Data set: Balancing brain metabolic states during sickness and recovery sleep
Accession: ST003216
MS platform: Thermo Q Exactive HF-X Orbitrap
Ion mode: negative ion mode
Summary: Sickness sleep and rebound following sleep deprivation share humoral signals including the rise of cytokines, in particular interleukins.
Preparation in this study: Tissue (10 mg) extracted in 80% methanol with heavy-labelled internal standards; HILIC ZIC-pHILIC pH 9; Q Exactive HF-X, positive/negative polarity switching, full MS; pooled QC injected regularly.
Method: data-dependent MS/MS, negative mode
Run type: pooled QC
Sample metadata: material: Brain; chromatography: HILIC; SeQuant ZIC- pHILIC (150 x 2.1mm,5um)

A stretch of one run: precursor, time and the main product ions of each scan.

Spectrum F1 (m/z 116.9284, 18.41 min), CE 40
100.9258|100,74.0244|8,82.8236|3,75.7178|3,107.9870|3,74.1835|3,50.8747|3,62.4458|3

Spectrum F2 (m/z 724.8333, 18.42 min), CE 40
174.9563|100,156.9458|66,372.8950|51,336.8680|18,276.8931|9,354.8784|8,78.9590|7,350.9221|7,258.8822|5,469.9012|4,573.7446|4,188.2128|4,105.9442|4,67.0369|4,56.9382|3

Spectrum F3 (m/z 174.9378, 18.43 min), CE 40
156.9459|100,78.9589|42

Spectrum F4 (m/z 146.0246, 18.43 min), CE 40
146.0246|100,102.0560|31,128.0354|15,83.1097|3,124.1597|3

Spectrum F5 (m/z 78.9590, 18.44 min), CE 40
78.9590|100,78.9189|1

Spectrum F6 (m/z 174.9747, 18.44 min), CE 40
156.9460|100,78.9590|44

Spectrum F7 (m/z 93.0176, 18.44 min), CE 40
74.9907|100,76.9875|49,73.0115|36,65.0394|23

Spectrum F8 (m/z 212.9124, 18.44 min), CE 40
78.9590|100,212.9123|24,94.9903|4,194.9024|2,182.8541|2

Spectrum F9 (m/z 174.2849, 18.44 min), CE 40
156.9459|100,78.9589|41

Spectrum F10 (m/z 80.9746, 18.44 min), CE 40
80.9745|100,78.9590|88,62.9640|6

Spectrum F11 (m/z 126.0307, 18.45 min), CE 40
126.0305|100,55.0299|15

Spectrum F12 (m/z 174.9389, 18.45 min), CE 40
156.9460|100,78.9589|42
